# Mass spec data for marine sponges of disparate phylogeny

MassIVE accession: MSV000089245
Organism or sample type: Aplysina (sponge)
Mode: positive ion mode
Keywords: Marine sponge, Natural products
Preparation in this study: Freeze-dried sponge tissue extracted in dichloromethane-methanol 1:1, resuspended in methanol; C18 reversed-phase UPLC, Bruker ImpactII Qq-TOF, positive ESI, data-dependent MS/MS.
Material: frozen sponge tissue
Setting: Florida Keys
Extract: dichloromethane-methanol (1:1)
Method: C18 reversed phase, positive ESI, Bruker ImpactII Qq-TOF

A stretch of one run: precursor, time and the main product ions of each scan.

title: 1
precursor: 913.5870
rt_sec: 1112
peakList:
  - [551.2649, 999]
  - [552.2712, 400]
  - [553.2734, 62]
  - [579.2601, 57]
  - [607.2535, 59]
  - [639.2811, 190]
  - [830.5701, 78]
  - [913.5856, 98]

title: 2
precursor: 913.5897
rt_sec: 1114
peakList:
  - [551.2649, 999]
  - [552.2713, 415]
  - [553.2740, 57]
  - [579.2598, 59]
  - [607.2563, 53]
  - [639.2816, 197]
  - [830.5706, 86]
  - [913.5854, 86]

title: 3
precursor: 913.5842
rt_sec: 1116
peakList:
  - [551.2649, 999]
  - [552.2713, 391]
  - [553.2741, 51]
  - [579.2603, 56]
  - [607.2542, 64]
  - [639.2816, 198]
  - [830.5692, 87]

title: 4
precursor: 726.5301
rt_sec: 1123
peakList:
  - [119.0853, 999]
  - [120.0891, 90]
  - [129.0545, 61]
  - [135.0797, 58]
  - [184.0729, 208]
  - [681.4704, 101]
  - [682.4749, 51]
  - [726.5278, 274]

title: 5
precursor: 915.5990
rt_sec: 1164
peakList:
  - [503.2439, 94]
  - [521.2553, 65]
  - [552.2729, 132]
  - [565.2440, 173]
  - [566.2488, 61]
  - [577.2798, 187]
  - [578.2812, 55]
  - [579.2597, 397]
  - [580.2657, 179]
  - [605.2753, 94]
  - [606.2504, 56]
  - [607.2542, 187]
  - [608.2601, 74]
  - [621.2709, 75]
  - [636.2943, 403]
  - [637.3009, 952]
  - [638.3038, 339]
  - [639.2816, 451]
  - [640.2864, 135]
  - [885.5503, 66]
  - [915.5983, 999]

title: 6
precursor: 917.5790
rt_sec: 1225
peakList:
  - [503.2451, 71]
  - [521.2542, 79]
  - [551.2657, 130]
  - [552.2726, 218]
  - [565.2444, 166]
  - [566.2472, 75]
  - [579.2608, 426]
  - [580.2648, 248]
  - [581.2699, 69]
  - [606.2494, 62]
  - [607.2550, 201]
  - [621.2715, 149]
  - [622.2758, 55]
  - [639.2828, 488]
  - [640.2838, 207]
  - [799.5533, 56]
  - [917.5779, 999]

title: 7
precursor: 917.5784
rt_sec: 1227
peakList:
  - [480.2513, 52]
  - [503.2449, 123]
  - [521.2546, 96]
  - [551.2662, 113]
  - [552.2730, 231]
  - [553.2775, 80]
  - [565.2454, 218]
  - [566.2468, 76]
  - [579.2606, 594]
  - [580.2643, 339]
  - [581.2699, 75]
  - [606.2502, 99]
  - [607.2547, 275]
  - [608.2592, 83]
  - [621.2711, 99]
  - [622.2739, 69]
  - [639.2808, 613]
  - [640.2845, 269]
  - [641.2867, 58]
  - [885.5548, 55]
  - [886.5576, 53]
  - [917.5786, 999]

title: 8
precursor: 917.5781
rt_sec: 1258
peakList:
  - [480.2519, 43]
  - [503.2451, 78]
  - [521.2557, 60]
  - [551.2659, 249]
  - [552.2720, 291]
  - [553.2762, 93]
  - [565.2458, 224]
  - [566.2488, 78]
  - [579.2606, 557]
  - [580.2655, 302]
  - [581.2684, 69]
  - [606.2480, 31]
  - [607.2561, 144]
  - [608.2587, 48]
  - [639.2820, 660]
  - [640.2853, 269]
  - [641.2885, 58]
  - [799.5531, 30]
  - [885.5545, 27]
  - [917.5792, 999]

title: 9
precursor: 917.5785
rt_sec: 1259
peakList:
  - [480.2516, 51]
  - [503.2456, 83]
  - [504.2490, 31]
  - [521.2546, 81]
  - [551.2656, 263]
  - [552.2719, 319]
  - [553.2764, 103]
  - [565.2448, 270]
  - [566.2485, 88]
  - [579.2604, 667]
  - [580.2653, 358]
  - [581.2687, 80]
  - [606.2475, 36]
  - [607.2556, 156]
  - [608.2588, 59]
  - [639.2819, 764]
  - [640.2850, 294]
  - [641.2877, 64]
  - [799.5537, 33]
  - [917.5792, 999]

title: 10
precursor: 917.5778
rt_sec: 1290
peakList:
  - [480.2523, 48]
  - [503.2446, 124]
  - [504.2482, 43]
  - [521.2549, 92]
  - [522.2583, 33]
  - [552.2734, 189]
  - [553.2764, 63]
  - [565.2451, 232]
  - [566.2487, 73]
  - [579.2605, 517]
  - [580.2653, 268]
  - [581.2686, 68]
  - [606.2476, 118]
  - [607.2554, 336]
  - [608.2592, 114]
  - [639.2816, 444]
  - [640.2853, 175]
  - [641.2892, 40]
  - [799.5536, 51]
  - [885.5535, 110]
  - [886.5573, 66]
  - [917.5784, 999]

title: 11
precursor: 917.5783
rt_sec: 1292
peakList:
  - [480.2528, 40]
  - [503.2444, 103]
  - [504.2491, 35]
  - [521.2552, 84]
  - [547.2352, 31]
  - [552.2734, 177]
  - [553.2769, 60]
  - [565.2454, 212]
  - [566.2477, 75]
  - [579.2609, 454]
  - [580.2653, 239]
  - [581.2690, 61]
  - [606.2485, 95]
  - [607.2551, 299]
  - [608.2582, 104]
  - [639.2819, 416]
  - [640.2854, 179]
  - [641.2875, 33]
  - [799.5527, 51]
  - [885.5531, 93]
  - [886.5565, 52]
  - [917.5792, 999]

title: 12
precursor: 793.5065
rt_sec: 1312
peakList:
  - [126.0548, 56]
  - [144.0649, 53]
  - [184.0730, 999]
  - [186.0752, 101]
  - [204.0866, 376]
  - [313.2751, 73]
  - [332.1325, 58]
  - [350.1447, 70]
  - [407.1658, 84]
  - [535.5095, 153]
  - [536.5137, 67]
  - [539.2869, 71]

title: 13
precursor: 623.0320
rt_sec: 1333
peakList:
  - [331.9535, 151]
  - [393.9719, 241]
  - [413.9762, 227]
  - [415.9717, 172]
  - [455.9867, 193]
  - [475.9939, 271]
  - [477.9898, 295]
  - [540.0054, 765]
  - [558.0155, 326]
  - [623.0321, 999]

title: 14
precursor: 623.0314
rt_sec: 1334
peakList:
  - [331.9543, 141]
  - [393.9713, 312]
  - [413.9763, 191]
  - [415.9727, 160]
  - [455.9886, 209]
  - [475.9938, 209]
  - [477.9897, 312]
  - [540.0059, 688]
  - [558.0153, 304]
  - [623.0325, 999]

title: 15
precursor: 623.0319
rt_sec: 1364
peakList:
  - [289.9433, 118]
  - [290.9279, 127]
  - [331.9545, 180]
  - [351.9594, 101]
  - [393.9706, 262]
  - [413.9771, 181]
  - [415.9744, 154]
  - [455.9876, 227]
  - [475.9933, 216]
  - [477.9896, 421]
  - [540.0067, 794]
  - [558.0175, 266]
  - [623.0325, 999]

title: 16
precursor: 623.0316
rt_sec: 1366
peakList:
  - [289.9429, 142]
  - [331.9539, 173]
  - [351.9607, 137]
  - [393.9702, 320]
  - [413.9751, 143]
  - [415.9720, 127]
  - [455.9867, 264]
  - [457.9832, 109]
  - [475.9938, 225]
  - [477.9873, 395]
  - [540.0070, 784]
  - [541.0101, 111]
  - [558.0168, 310]
  - [623.0327, 999]

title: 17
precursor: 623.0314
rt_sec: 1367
peakList:
  - [331.9532, 199]
  - [351.9607, 116]
  - [393.9704, 290]
  - [413.9759, 209]
  - [415.9722, 135]
  - [455.9882, 178]
  - [475.9938, 287]
  - [477.9893, 413]
  - [540.0064, 767]
  - [558.0178, 313]
  - [623.0320, 999]

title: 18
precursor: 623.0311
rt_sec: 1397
peakList:
  - [289.9431, 140]
  - [331.9537, 134]
  - [351.9598, 170]
  - [393.9706, 280]
  - [413.9768, 144]
  - [415.9736, 179]
  - [455.9880, 195]
  - [475.9931, 234]
  - [477.9892, 267]
  - [540.0054, 771]
  - [558.0151, 317]
  - [623.0324, 999]

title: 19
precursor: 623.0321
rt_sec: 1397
peakList:
  - [289.9437, 105]
  - [331.9546, 215]
  - [351.9617, 124]
  - [393.9703, 384]
  - [413.9783, 218]
  - [415.9737, 183]
  - [455.9891, 222]
  - [475.9944, 292]
  - [477.9910, 326]
  - [540.0065, 873]
  - [541.0092, 111]
  - [558.0161, 368]
  - [623.0324, 999]

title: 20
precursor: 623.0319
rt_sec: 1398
peakList:
  - [331.9531, 203]
  - [351.9602, 162]
  - [393.9706, 333]
  - [413.9769, 251]
  - [415.9739, 211]
  - [455.9871, 299]
  - [475.9941, 329]
  - [477.9892, 356]
  - [540.0065, 999]
  - [541.0106, 108]
  - [558.0180, 345]
  - [623.0325, 996]

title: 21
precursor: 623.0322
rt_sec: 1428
peakList:
  - [331.9527, 176]
  - [351.9610, 145]
  - [393.9695, 348]
  - [413.9750, 185]
  - [415.9716, 187]
  - [455.9870, 243]
  - [475.9926, 271]
  - [477.9896, 425]
  - [540.0059, 878]
  - [558.0182, 317]
  - [623.0333, 999]

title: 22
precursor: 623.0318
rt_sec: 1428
peakList:
  - [289.9425, 110]
  - [331.9537, 207]
  - [351.9598, 103]
  - [393.9715, 292]
  - [413.9778, 192]
  - [415.9718, 182]
  - [455.9862, 230]
  - [475.9947, 268]
  - [477.9896, 367]
  - [540.0059, 789]
  - [541.0080, 101]
  - [558.0189, 300]
  - [623.0330, 999]

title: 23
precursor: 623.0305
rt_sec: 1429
peakList:
  - [125.9911, 119]
  - [289.9427, 129]
  - [331.9533, 256]
  - [351.9597, 118]
  - [353.9568, 104]
  - [393.9702, 284]
  - [413.9774, 204]
  - [415.9727, 160]
  - [455.9871, 231]
  - [457.9829, 105]
  - [475.9935, 343]
  - [477.9898, 384]
  - [540.0067, 811]
  - [558.0165, 327]
  - [623.0323, 999]

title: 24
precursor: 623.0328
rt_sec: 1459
peakList:
  - [331.9553, 258]
  - [393.9705, 350]
  - [455.9897, 237]
  - [475.9928, 352]
  - [477.9904, 462]
  - [523.5068, 275]
  - [540.0071, 902]
  - [558.0183, 268]
  - [623.0324, 999]

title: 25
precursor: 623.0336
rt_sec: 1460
peakList:
  - [106.0496, 266]
  - [331.9532, 304]
  - [393.9706, 291]
  - [475.9937, 360]
  - [477.9911, 476]
  - [540.0066, 804]
  - [558.0156, 266]
  - [623.0330, 999]

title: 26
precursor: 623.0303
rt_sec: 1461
peakList:
  - [393.9692, 223]
  - [475.9937, 220]
  - [477.9888, 354]
  - [540.0053, 736]
  - [558.0170, 262]
  - [623.0322, 999]
